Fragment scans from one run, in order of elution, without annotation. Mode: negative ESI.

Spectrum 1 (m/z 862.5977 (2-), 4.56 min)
{60.7919 1536 / 66.6988 751 / 75.2999 760 / 213.0150 2620 / 215.6049 10000 / 477.7226 851 / 854.3967 947}

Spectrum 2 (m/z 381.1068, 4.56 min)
{96.9592 1099 / 125.8725 3522 / 126.8803 10000 / 154.0526 624 / 157.8621 628 / 208.0748 698 / 240.0652 612 / 255.2331 562 / 340.9871 852 / 361.0003 605}

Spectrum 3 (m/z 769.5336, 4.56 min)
{60.9234 3225 / 81.9021 1183 / 255.2332 10000 / 311.7371 1403 / 412.4111 1323 / 490.5191 1283 / 702.2318 2057 / 702.3536 1473 / 710.6064 1588 / 769.5339 5889}

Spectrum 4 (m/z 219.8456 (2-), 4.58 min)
{129.8664 143 / 160.8416 1292 / 184.8766 131 / 201.8345 140 / 201.8802 97 / 202.8871 157 / 219.8455 10000}

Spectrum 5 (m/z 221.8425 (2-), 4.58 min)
{154.9916 73 / 162.8386 1801 / 176.8369 169 / 186.8725 90 / 202.8866 69 / 203.8318 237 / 203.8765 77 / 204.8826 111 / 219.8450 93 / 221.8425 10000}

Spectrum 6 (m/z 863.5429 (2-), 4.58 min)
{213.0127 1247 / 215.8463 10000 / 301.6576 1835 / 367.0168 1044 / 407.0248 998 / 435.0182 2732 / 650.0589 1270}

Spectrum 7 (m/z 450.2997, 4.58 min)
{78.9581 6670 / 140.0111 4866 / 146.8684 1287 / 152.9939 613 / 196.0380 6611 / 253.2542 5234 / 391.0000 717 / 411.0005 814 / 431.0126 998 / 450.2998 10000}

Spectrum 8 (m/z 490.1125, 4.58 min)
{125.8724 3071 / 126.8808 908 / 127.8699 683 / 157.8626 831 / 160.8414 2607 / 162.8385 10000 / 168.8914 630 / 381.1066 6885 / 431.1078 1023 / 454.1371 1450}

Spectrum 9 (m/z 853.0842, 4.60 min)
{123.8337 1515 / 126.9689 1523 / 140.1584 1329 / 187.9721 1346 / 218.9015 1432 / 219.0237 5034 / 550.3829 1582 / 853.0836 10000}

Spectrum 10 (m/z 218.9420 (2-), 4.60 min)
{60.9270 1070 / 160.8416 10000 / 170.9871 1424 / 174.9896 3696 / 178.9928 2263 / 190.9919 1491 / 198.9815 1402 / 199.0005 1805 / 201.8354 1450 / 202.8884 879}

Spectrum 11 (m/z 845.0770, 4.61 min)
{60.7018 2452 / 131.3474 1223 / 159.4667 1162 / 169.7448 1233 / 216.4254 10000 / 430.5511 1179 / 504.7874 1212 / 845.0779 2737}

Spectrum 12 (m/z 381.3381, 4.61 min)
{96.9592 818 / 125.8725 2453 / 126.8803 7076 / 154.0530 412 / 157.8621 306 / 208.0752 332 / 240.0662 403 / 255.2331 351 / 340.9878 482 / 381.3380 10000}

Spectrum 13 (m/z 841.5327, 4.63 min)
{59.0127 595 / 60.9244 591 / 60.9278 571 / 96.9592 563 / 232.9293 371 / 283.2437 1447 / 327.2338 3062 / 513.2897 1096 / 701.9149 364 / 841.5317 10000}

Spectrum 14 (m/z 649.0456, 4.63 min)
{213.0151 315 / 215.1736 901 / 215.2004 1066 / 347.0121 258 / 387.0252 221 / 434.0225 210 / 435.0232 2029 / 580.0480 183 / 629.0374 278 / 649.0460 10000}

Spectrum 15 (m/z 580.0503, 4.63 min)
{54.0754 69 / 73.0688 70 / 85.0467 68 / 312.1065 69 / 367.0360 931 / 491.0457 208 / 559.0368 185 / 560.0413 271 / 580.0502 10000}

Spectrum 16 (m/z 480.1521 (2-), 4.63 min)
{60.7849 562 / 78.9581 1082 / 125.8724 3296 / 126.8801 1542 / 141.8676 956 / 157.8628 935 / 215.6174 833 / 215.6442 2130 / 283.2646 10000 / 407.1220 6470}

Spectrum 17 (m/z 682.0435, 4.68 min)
{60.9310 861 / 143.0114 1976 / 213.0145 3750 / 215.0441 6782 / 229.0091 748 / 239.0107 611 / 403.0300 439 / 453.0333 10000 / 650.0478 818 / 682.0418 4053}

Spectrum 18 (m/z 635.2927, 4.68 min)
{55.9610 372 / 60.9342 1115 / 78.9581 2245 / 123.0114 404 / 367.1681 2274 / 452.9231 440 / 635.2924 10000}

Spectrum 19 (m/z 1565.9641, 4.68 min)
{180.4231 652 / 215.6670 825 / 215.6882 10000 / 630.0158 905 / 1354.8365 1091}

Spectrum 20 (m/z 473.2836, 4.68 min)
{125.8723 684 / 149.0967 410 / 157.8623 259 / 162.8380 278 / 219.8444 461 / 301.7054 345 / 311.2035 241 / 429.1037 405 / 432.9875 382 / 473.2836 10000}

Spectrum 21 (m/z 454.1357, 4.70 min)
{125.8724 4553 / 126.8802 1797 / 141.8675 1044 / 155.8828 751 / 157.8626 1073 / 159.8781 238 / 168.8910 794 / 197.8939 220 / 381.1063 10000 / 454.1359 654}

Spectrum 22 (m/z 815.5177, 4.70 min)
{92.1145 2177 / 179.1199 2793 / 301.2173 10000 / 413.6806 2494 / 513.2863 2935 / 801.1224 2537 / 815.5090 9287}

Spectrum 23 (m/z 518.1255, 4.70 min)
{60.9309 1254 / 125.8721 2095 / 126.8802 1105 / 127.8694 3713 / 128.8774 1166 / 162.8380 1403 / 236.0040 1138 / 407.1218 5220 / 409.1187 10000 / 482.1469 1292}

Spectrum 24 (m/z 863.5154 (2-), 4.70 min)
{127.7759 5609 / 175.0111 6310 / 347.0081 6055 / 435.0239 10000 / 676.1777 5767 / 701.8510 8390}

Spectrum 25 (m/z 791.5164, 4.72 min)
{79.1135 237 / 96.9591 480 / 216.1431 2480 / 234.7577 251 / 277.2179 10000 / 358.8029 236 / 513.2878 1097 / 519.8377 245 / 636.3120 242 / 791.5166 4202}

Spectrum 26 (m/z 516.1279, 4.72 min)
{125.8723 3757 / 126.8801 1134 / 141.8677 1553 / 155.8836 710 / 157.8627 852 / 160.8417 905 / 219.0241 2156 / 407.0616 684 / 407.1219 10000 / 480.1525 1472}

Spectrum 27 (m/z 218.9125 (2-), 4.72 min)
{160.8415 10000 / 170.9870 2729 / 174.9897 5728 / 178.9925 3387 / 190.9913 2445 / 198.9819 3062 / 198.9996 3792 / 201.8350 1995 / 216.1642 3465 / 216.1915 3123}

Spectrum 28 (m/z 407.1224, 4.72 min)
{125.8725 2198 / 126.8803 5840 / 157.8624 325 / 216.1618 855 / 216.1872 139 / 281.2489 186 / 318.9868 148 / 347.0088 214 / 387.0262 217 / 407.1221 10000}

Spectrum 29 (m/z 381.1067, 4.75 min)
{60.9257 220 / 96.9590 597 / 125.8725 2078 / 126.8803 5723 / 157.8627 209 / 208.0754 360 / 240.0652 288 / 340.9871 384 / 360.9923 293 / 381.1023 10000}

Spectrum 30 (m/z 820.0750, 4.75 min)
{139.1681 1250 / 218.1701 7959 / 549.5383 1494 / 760.2167 1824 / 820.0740 10000}

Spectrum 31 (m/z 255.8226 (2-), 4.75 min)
{215.8839 221 / 219.8455 10000}

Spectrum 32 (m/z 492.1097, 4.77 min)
{125.8729 469 / 127.8694 1348 / 162.8386 10000 / 164.8359 809 / 218.9984 876 / 220.8535 2607 / 375.1607 536 / 381.1073 1621 / 383.1039 3022 / 456.1330 2070}

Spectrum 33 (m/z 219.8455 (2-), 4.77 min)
{129.8665 125 / 159.8927 63 / 160.8416 1445 / 184.8758 119 / 201.8349 270 / 201.8790 121 / 202.8878 172 / 215.8996 185 / 215.9261 78 / 219.8454 10000}

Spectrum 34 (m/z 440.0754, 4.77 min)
{160.8416 10000 / 162.8381 392 / 215.8927 295 / 405.1065 287 / 440.0753 2861}

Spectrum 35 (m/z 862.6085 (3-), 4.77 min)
{215.5705 10000 / 215.5977 9125 / 737.8062 1812 / 1392.9071 1693 / 2029.9315 1916 / 2481.2390 1917}

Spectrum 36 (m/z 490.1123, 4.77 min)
{125.8725 1844 / 126.8801 876 / 141.8678 414 / 160.8416 10000 / 162.8385 2153 / 180.9355 1482 / 373.1611 1826 / 381.1065 4062 / 417.1597 796 / 454.1330 794}

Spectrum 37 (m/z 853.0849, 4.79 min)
{200.2238 1008 / 213.0149 1654 / 215.8636 1477 / 215.8887 10000 / 250.0598 984 / 408.1273 983 / 853.0939 7041}

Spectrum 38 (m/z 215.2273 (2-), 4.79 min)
{122.8935 494 / 125.8724 10000 / 126.8802 887 / 128.9952 645 / 157.8625 2957 / 166.9923 1304 / 182.8594 1417 / 194.9874 2074 / 195.0070 511 / 219.0918 599}

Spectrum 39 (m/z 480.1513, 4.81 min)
{78.9580 524 / 125.8725 2314 / 126.8804 732 / 140.0108 372 / 141.8672 499 / 155.8831 300 / 168.8917 347 / 196.0379 1060 / 283.2647 10000 / 407.1222 3894}

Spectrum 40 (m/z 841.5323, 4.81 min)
{60.9273 2069 / 96.9590 1492 / 236.2198 933 / 283.2437 3093 / 327.2341 4771 / 447.6516 1020 / 513.2897 3147 / 701.1151 970 / 701.2349 1124 / 841.5322 10000}

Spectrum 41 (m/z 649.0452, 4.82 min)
{213.0154 258 / 215.1838 1722 / 347.0106 226 / 367.0225 183 / 387.0261 266 / 435.0235 1799 / 521.0244 188 / 580.0456 320 / 629.0411 273 / 649.0459 10000}

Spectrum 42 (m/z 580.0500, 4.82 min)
{78.9579 181 / 150.8521 76 / 218.9317 348 / 285.9782 76 / 367.0353 906 / 405.3914 87 / 559.0393 84 / 560.0469 161 / 580.0500 10000}

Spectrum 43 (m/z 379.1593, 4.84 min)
{84.9376 1056 / 99.9249 7808 / 100.9328 1990 / 115.9198 2542 / 116.9277 10000 / 124.8849 823 / 318.9824 933 / 338.9919 1388 / 358.9930 1332 / 379.1596 6016}

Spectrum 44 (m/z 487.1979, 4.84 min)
{73.0397 1436 / 125.8724 4321 / 126.8803 1992 / 141.8678 425 / 155.8832 625 / 157.8623 1072 / 168.8912 756 / 219.1313 398 / 259.1068 2294 / 414.1660 10000}

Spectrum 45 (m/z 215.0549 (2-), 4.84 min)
{125.8725 10000 / 126.8801 856 / 128.9948 1168 / 157.8625 2759 / 166.9925 1863 / 171.1029 710 / 182.8588 3672 / 194.9872 2925 / 195.0070 1182 / 197.1186 740}

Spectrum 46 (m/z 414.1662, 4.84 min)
{64.9799 110 / 125.8724 1991 / 126.8803 5332 / 157.8624 339 / 160.8418 1385 / 216.0915 219 / 216.1172 843 / 327.0082 163 / 407.3937 111 / 414.1658 10000}

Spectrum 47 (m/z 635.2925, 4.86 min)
{60.8935 120 / 60.9285 371 / 78.9581 2725 / 125.0185 136 / 129.0321 126 / 267.1169 336 / 367.1684 2228 / 372.6964 141 / 635.2922 10000}

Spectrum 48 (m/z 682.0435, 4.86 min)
{143.0114 1865 / 213.0143 3809 / 219.1047 1315 / 219.1309 947 / 229.0104 714 / 239.0123 721 / 367.0145 440 / 453.0338 10000 / 650.0500 894 / 682.0423 5244}

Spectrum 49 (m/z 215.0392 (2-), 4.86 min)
{125.8725 10000 / 126.8806 799 / 128.9952 1245 / 157.8623 2825 / 159.0424 946 / 166.9927 2365 / 182.8593 3777 / 194.9877 3596 / 195.0065 1059 / 197.1189 761}

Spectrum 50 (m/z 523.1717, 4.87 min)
{125.8724 4001 / 126.8806 1494 / 155.8826 916 / 157.8624 881 / 168.8906 375 / 219.0980 360 / 219.1179 1588 / 318.3493 356 / 414.1662 10000 / 487.1929 1235}

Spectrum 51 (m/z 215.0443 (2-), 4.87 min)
{125.8724 10000 / 126.8805 799 / 128.9954 984 / 157.8629 2825 / 166.9921 2151 / 182.8594 3132 / 194.9875 3428 / 195.0062 679 / 197.1176 746 / 219.1074 1438}

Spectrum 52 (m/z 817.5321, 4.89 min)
{89.8907 673 / 131.8829 718 / 175.8713 648 / 217.7541 1654 / 259.2418 1168 / 303.2335 10000 / 355.7947 720 / 513.2844 1812 / 817.5306 5645}

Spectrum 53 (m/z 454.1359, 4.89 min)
{125.8725 4617 / 126.8802 1879 / 141.8672 281 / 155.8833 567 / 157.8627 1091 / 168.8915 613 / 215.7635 1852 / 301.7066 320 / 381.1063 10000 / 454.1347 403}

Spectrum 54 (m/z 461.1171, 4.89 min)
{89.0418 8101 / 215.7677 1321 / 281.0163 3025 / 282.9940 745 / 339.0051 1664 / 355.0366 820 / 371.0666 10000 / 420.9941 756 / 440.9951 1129 / 445.0867 1290}

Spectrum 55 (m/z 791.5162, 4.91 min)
{66.0587 307 / 96.9593 545 / 216.1654 1265 / 216.1923 1469 / 277.1238 274 / 277.2177 10000 / 339.9415 282 / 509.1139 284 / 513.2887 897 / 791.5167 5508}

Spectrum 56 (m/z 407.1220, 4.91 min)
{125.8724 2075 / 126.8803 5493 / 128.8772 319 / 157.8626 330 / 281.2493 263 / 407.1219 10000}

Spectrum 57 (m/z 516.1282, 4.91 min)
{60.9288 486 / 125.8725 4238 / 126.8805 1323 / 141.8683 715 / 155.8836 989 / 157.8629 900 / 168.8912 745 / 301.7056 404 / 407.1221 10000 / 480.1522 1401}

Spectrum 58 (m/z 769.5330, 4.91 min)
{62.0396 424 / 68.0551 385 / 253.2194 508 / 254.2211 531 / 255.2332 10000 / 339.9232 482 / 362.8018 410 / 513.2872 785 / 556.6029 411 / 769.5319 4683}

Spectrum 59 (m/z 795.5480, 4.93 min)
{58.9575 628 / 60.9267 1743 / 127.8773 770 / 170.0300 682 / 281.2491 10000 / 638.3928 1099 / 702.5112 806 / 795.5410 3542}

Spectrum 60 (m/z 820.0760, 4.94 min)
{60.9250 2502 / 60.9286 2698 / 132.9203 1205 / 192.0953 1201 / 368.8876 1431 / 598.1451 1461 / 702.3896 1392 / 820.0734 10000}

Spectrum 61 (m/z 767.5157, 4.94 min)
{60.9252 867 / 60.9280 870 / 90.9575 542 / 253.2176 10000 / 505.9564 560 / 513.2834 771 / 767.5198 4412}

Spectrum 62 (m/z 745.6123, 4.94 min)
{59.9722 5674 / 60.9223 10000 / 60.9254 7915 / 160.0192 4834 / 659.5834 5166 / 702.2473 7295}

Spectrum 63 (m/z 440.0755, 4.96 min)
{160.8416 10000 / 215.8956 216 / 405.1071 292 / 440.0755 2998}

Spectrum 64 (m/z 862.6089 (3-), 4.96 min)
{218.9711 6575 / 218.9955 10000 / 385.1418 4263 / 435.0212 5678}

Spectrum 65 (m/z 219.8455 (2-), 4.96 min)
{125.8723 88 / 129.8662 163 / 159.8933 73 / 160.8416 3145 / 184.8759 141 / 201.8347 338 / 201.8797 120 / 202.8871 136 / 219.8455 10000}

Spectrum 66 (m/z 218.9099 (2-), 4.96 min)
{160.8417 10000 / 170.9871 925 / 174.9899 2171 / 178.9926 1362 / 190.9921 1141 / 198.9831 1353 / 198.9996 1983 / 201.8350 1168 / 215.5561 1583 / 215.5825 1807}

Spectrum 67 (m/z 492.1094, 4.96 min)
{125.8724 2568 / 127.8694 3682 / 162.8386 4629 / 202.8873 2181 / 220.8532 10000 / 375.1588 2234 / 381.1072 4663 / 383.1032 9453 / 419.1657 4448 / 456.1336 8311}

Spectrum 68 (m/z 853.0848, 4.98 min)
{213.0140 1962 / 219.0846 4607 / 255.2354 1298 / 798.7620 1351 / 823.4447 1433 / 853.0947 10000}

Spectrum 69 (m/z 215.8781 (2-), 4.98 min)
{60.8483 305 / 125.8725 10000 / 126.8806 831 / 157.8626 3171 / 170.8710 366}

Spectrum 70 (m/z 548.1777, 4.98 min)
{125.8726 5200 / 126.8803 2306 / 141.8672 1012 / 155.8833 656 / 157.8624 1188 / 168.8903 1086 / 196.0382 814 / 219.0945 1561 / 283.2644 3330 / 475.1484 10000}

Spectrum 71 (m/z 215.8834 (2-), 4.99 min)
{60.5736 234 / 122.8934 213 / 125.8725 10000 / 126.8806 804 / 157.8627 2764 / 170.8704 396 / 219.0705 236 / 219.0950 327}

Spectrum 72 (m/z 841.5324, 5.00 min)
{283.2428 2075 / 327.2335 4275 / 513.2928 2155 / 841.5314 10000}

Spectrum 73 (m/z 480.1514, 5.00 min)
{78.9580 574 / 125.8724 1143 / 126.8802 356 / 140.0112 340 / 196.0380 1034 / 214.0484 209 / 283.2647 10000 / 407.1221 2009}

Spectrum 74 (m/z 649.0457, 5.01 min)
{215.1699 510 / 215.1964 1565 / 340.6528 156 / 387.0256 316 / 435.0232 2068 / 501.0184 175 / 580.0436 177 / 619.3567 173 / 629.0390 245 / 649.0464 10000}

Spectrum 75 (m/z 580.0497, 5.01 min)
{78.9580 206 / 215.1720 690 / 215.2060 210 / 285.9792 135 / 301.7042 188 / 367.0359 764 / 491.0442 176 / 559.0342 149 / 560.0418 203 / 580.0502 10000}

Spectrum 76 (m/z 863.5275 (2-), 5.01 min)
{136.8992 3540 / 140.1713 3282 / 182.3429 3226 / 367.0159 3669 / 435.0199 10000 / 702.6824 5675 / 965.7248 3603 / 1519.8105 3686}

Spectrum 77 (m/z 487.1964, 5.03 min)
{73.0397 510 / 125.8725 4363 / 126.8802 1771 / 141.8678 239 / 155.8835 564 / 157.8627 723 / 168.8914 522 / 216.1190 735 / 259.1066 770 / 414.1661 10000}

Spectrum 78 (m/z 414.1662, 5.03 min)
{125.8725 2045 / 126.8803 5142 / 157.8627 304 / 160.8414 331 / 215.0442 398 / 215.0707 179 / 288.2933 211 / 414.1660 10000}

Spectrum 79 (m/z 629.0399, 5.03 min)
{162.8391 245 / 173.9604 180 / 218.9470 739 / 268.2221 177 / 364.2740 170 / 609.0291 284 / 629.0395 10000}

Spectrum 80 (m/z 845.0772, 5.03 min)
{60.9242 10000 / 105.8467 2786 / 301.7035 9424 / 702.0306 5630 / 845.0731 8735}

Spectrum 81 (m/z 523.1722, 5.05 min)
{60.9272 333 / 125.8725 2664 / 126.8806 750 / 155.8837 471 / 157.8627 726 / 168.8913 343 / 414.1661 10000 / 487.1953 1072}

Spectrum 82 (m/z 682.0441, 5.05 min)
{143.0106 2214 / 213.0145 3857 / 219.1049 1707 / 239.0112 499 / 280.8210 449 / 453.0338 10000 / 650.0517 814 / 682.0455 4890}

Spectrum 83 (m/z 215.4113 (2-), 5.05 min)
{122.8937 365 / 125.8724 10000 / 126.8804 725 / 128.9953 406 / 157.8623 2773 / 166.9928 689 / 170.8714 379 / 182.8595 637 / 194.9876 1077 / 219.1147 504}

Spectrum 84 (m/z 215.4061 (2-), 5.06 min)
{122.8933 391 / 125.8724 10000 / 126.8802 839 / 157.8627 2993 / 166.9925 783 / 170.8704 379 / 182.8607 687 / 194.9870 1183 / 195.0064 352 / 218.1266 767}

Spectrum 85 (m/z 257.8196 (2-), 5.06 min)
{218.1098 279 / 219.8455 4756 / 221.8425 10000 / 257.8206 262}

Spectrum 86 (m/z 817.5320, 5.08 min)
{96.9593 828 / 279.0949 529 / 303.2332 10000 / 425.5227 524 / 513.2903 1514 / 678.1854 587 / 741.8121 533 / 817.5296 5918}

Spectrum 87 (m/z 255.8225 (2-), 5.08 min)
{219.8454 10000}

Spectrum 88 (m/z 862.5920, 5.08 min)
{101.9318 939 / 201.9343 1014 / 212.1750 909 / 213.0145 1825 / 215.9403 10000 / 421.3143 1070}

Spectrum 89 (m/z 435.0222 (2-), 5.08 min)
{60.7472 90 / 152.9943 84 / 215.9373 611 / 327.0070 296 / 347.0101 162 / 367.0196 103 / 374.9890 106 / 395.0023 72 / 415.0200 267 / 435.0235 10000}

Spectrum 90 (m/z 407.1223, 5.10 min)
{125.8725 1848 / 126.8803 4778 / 157.8623 291 / 164.8364 128 / 219.0201 281 / 281.2498 207 / 347.0077 138 / 363.3654 128 / 367.0182 140 / 407.1220 10000}

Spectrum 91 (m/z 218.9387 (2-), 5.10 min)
{60.8191 1203 / 129.8663 1800 / 160.8416 10000 / 170.9871 1357 / 174.9895 3846 / 178.9928 2702 / 198.9817 2274 / 199.0004 2721 / 201.8342 2653 / 215.4329 7016}

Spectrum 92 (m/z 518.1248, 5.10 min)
{125.8726 2527 / 127.8691 4155 / 138.1376 876 / 159.8592 1022 / 160.8412 902 / 162.8384 10000 / 170.8855 856 / 407.1226 5117 / 409.1180 9048 / 482.1519 1962}

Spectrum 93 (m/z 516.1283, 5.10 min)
{125.8725 3608 / 126.8805 1327 / 155.8836 553 / 157.8630 1028 / 160.8415 8340 / 168.8912 506 / 215.7627 2759 / 215.7895 2289 / 407.1222 10000 / 480.1534 1061}

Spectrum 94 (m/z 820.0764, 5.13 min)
{219.0989 7651 / 220.1541 1324 / 228.1126 1348 / 230.7627 1367 / 241.7619 1447 / 280.1996 1437 / 395.0242 1637 / 433.6969 1390 / 782.2481 1451 / 820.0787 10000}

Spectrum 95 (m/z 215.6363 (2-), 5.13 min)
{60.9260 215 / 122.8935 271 / 125.8724 10000 / 126.8802 746 / 128.9954 229 / 157.8625 2834 / 166.9927 447 / 170.8707 375 / 182.8599 205 / 194.9876 565}

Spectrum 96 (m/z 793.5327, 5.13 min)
{60.9260 903 / 60.9290 661 / 120.8994 506 / 279.2333 10000 / 301.7092 1100 / 701.8702 804 / 793.5316 4609}

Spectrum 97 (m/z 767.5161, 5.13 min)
{60.9228 1232 / 253.2171 10000 / 253.2443 804 / 255.2351 570 / 477.0612 541 / 513.2913 679 / 554.9272 600 / 701.8288 620 / 701.9448 597 / 767.5122 4746}

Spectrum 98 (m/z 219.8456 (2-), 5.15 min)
{129.8665 170 / 159.8940 50 / 160.8416 1292 / 161.8564 56 / 184.8765 136 / 201.8347 162 / 201.8801 88 / 202.8870 154 / 219.8455 10000}

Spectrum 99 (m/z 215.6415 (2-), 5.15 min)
{60.7507 237 / 125.8725 10000 / 126.8803 725 / 128.9952 213 / 157.8626 2937 / 166.9927 467 / 170.8704 432 / 182.8600 240 / 194.9872 565 / 195.0053 204}

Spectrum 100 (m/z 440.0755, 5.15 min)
{160.8416 10000 / 162.8384 548 / 405.1055 348 / 440.0759 2659}

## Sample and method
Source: Danio rerio
Mass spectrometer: Thermo Q Exactive HF-X Orbitrap
Preparation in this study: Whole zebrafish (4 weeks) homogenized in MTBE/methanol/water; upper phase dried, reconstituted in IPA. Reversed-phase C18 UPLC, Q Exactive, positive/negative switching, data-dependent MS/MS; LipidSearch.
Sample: material: muscle; genotype: wild type; time: 4 weeks; method: reversed phase C18, positive/negative switching, lipidomics; chromatography: Reversed phase; ACQUITY UPLC BEH C18 (100 x 2.1mm,1.7um)
Study: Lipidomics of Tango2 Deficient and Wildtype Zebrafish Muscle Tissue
